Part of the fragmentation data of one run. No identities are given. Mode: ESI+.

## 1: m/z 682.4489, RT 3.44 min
59.066 <12>
488.311 <2>
608.247 <3>
637.339 <100>
637.360 <10>
641.445 <3>

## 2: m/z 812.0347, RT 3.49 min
355.878 <1>
441.986 <15>
515.906 <4>
531.889 <3>
533.915 <2>
575.961 <3>
617.161 <1>
617.201 <1>
618.005 <100>
812.040 <33>

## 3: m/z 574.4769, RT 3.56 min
116.971 <2>
129.065 <9>
195.035 <34>
231.214 <13>
277.215 <7>
277.236 <7>
279.230 <19>
455.377 <4>
460.353 <10>
521.442 <5>
557.464 <100>
572.659 <5>

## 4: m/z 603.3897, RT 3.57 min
69.073 <4>
71.091 <6>
161.132 <42>
201.129 <10>
237.223 <3>
239.232 <19>
319.158 <6>
323.265 <3>
329.129 <6>
347.147 <15>
397.252 <20>
603.383 <100>

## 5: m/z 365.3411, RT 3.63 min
59.063 <7>
67.055 <30>
84.085 <4>
109.103 <100>
116.968 <49>
161.134 <96>
195.033 <76>
201.129 <19>

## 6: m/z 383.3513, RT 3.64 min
57.073 <4>
67.056 <8>
67.066 <5>
69.070 <2>
79.063 <6>
81.074 <13>
95.087 <2>
109.103 <100>
127.113 <18>
239.230 <1>
239.243 <1>
323.230 <11>
341.184 <2>
365.338 <26>

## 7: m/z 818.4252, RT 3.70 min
59.074 <3>
184.082 <16>
723.874 <6>
758.184 <3>
758.256 <6>
774.290 <9>
818.423 <100>

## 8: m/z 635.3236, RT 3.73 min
219.172 <5>
361.095 <5>
361.111 <3>
523.173 <2>
523.209 <19>
579.263 <25>
635.321 <100>

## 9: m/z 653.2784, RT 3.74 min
597.218 <14>
653.277 <100>

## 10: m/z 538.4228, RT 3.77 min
104.111 <9>
104.124 <2>
184.070 <5>
195.039 <2>
202.055 <2>
536.699 <2>
538.418 <100>

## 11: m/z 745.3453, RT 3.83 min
59.066 <8>
195.043 <9>
551.051 <11>
745.346 <100>

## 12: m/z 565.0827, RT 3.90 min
116.969 <6>
161.033 <1>
184.853 <2>
195.036 <33>
252.960 <3>
268.952 <5>
295.003 <1>
310.998 <6>
329.005 <17>
353.039 <3>
369.895 <3>
371.053 <100>
565.083 <9>

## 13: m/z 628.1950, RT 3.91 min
207.033 <11>
223.063 <28>
266.999 <28>
281.051 <19>
297.079 <5>
341.016 <17>
355.070 <81>
371.100 <100>
429.089 <23>
445.117 <24>
593.162 <7>
611.166 <8>
626.190 <6>
628.197 <75>

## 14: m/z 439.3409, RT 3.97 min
71.088 <6>
81.072 <7>
111.114 <26>
127.074 <7>
137.102 <12>
149.132 <12>
315.295 <6>
315.306 <44>
333.314 <100>
351.323 <80>
361.311 <49>
379.307 <26>
395.353 <92>
439.337 <86>

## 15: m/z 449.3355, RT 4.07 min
59.063 <76>
59.076 <12>
116.965 <6>
330.941 <5>
387.985 <5>
389.062 <11>
449.340 <100>

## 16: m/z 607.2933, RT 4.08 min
195.041 <3>
217.020 <52>
371.043 <14>
413.034 <6>
413.268 <100>
607.301 <68>

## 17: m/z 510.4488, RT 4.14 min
85.032 <4>
510.453 <100>

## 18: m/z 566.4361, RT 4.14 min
116.971 <3>
161.134 <4>
195.036 <18>
196.041 <9>
312.002 <6>
330.009 <3>
330.026 <3>
354.048 <5>
369.353 <100>
371.054 <44>
372.057 <85>
479.373 <7>
548.402 <3>
566.438 <15>

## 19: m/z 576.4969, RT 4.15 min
67.057 <8>
121.067 <7>
135.119 <4>
191.144 <18>
261.221 <5>
279.234 <100>
523.465 <12>
541.456 <38>
559.460 <75>
559.478 <82>
559.500 <43>

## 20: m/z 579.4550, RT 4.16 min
561.504 <2>
579.455 <100>

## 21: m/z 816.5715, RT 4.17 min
184.072 <12>
185.077 <1>
615.454 <2>
676.469 <1>
748.413 <2>
756.471 <2>
798.562 <12>
813.949 <1>
814.018 <1>
816.570 <100>

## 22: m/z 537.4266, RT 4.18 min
59.063 <20>
59.073 <4>
195.039 <27>
282.055 <10>
339.304 <3>
477.327 <13>
502.206 <7>
537.422 <100>

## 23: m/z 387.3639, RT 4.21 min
85.067 <5>
93.077 <4>
109.100 <8>
116.969 <16>
163.150 <5>
175.148 <9>
189.162 <5>
193.022 <22>
193.040 <6>
195.036 <63>
217.195 <8>
327.080 <35>
369.040 <15>
387.361 <100>

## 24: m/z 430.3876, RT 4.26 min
98.098 <2>
114.093 <1>
116.107 <1>
156.138 <3>
165.089 <1>
166.098 <1>
174.147 <11>
297.277 <12>
372.051 <1>
412.374 <1>
430.389 <100>

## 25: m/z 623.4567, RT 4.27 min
59.063 <6>
429.263 <8>
623.453 <100>

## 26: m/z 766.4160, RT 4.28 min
184.076 <9>
766.419 <100>

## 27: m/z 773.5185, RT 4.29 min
184.075 <30>
184.090 <8>
195.038 <5>
579.379 <11>
579.456 <100>
614.474 <8>
713.392 <13>
773.523 <83>

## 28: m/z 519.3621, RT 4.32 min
59.065 <4>
177.053 <5>
195.038 <4>
501.361 <25>
519.365 <100>

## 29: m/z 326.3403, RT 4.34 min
83.088 <3>
85.042 <1>
130.126 <1>
225.254 <11>
227.103 <4>
284.289 <12>
326.344 <100>

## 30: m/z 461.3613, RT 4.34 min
137.068 <4>
155.071 <2>
165.163 <2>
173.097 <9>
383.325 <34>
419.356 <68>
443.350 <57>
461.357 <100>

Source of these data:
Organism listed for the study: Homo sapiens/Rattus norvegicus
Method: QTOF positive mode
Title: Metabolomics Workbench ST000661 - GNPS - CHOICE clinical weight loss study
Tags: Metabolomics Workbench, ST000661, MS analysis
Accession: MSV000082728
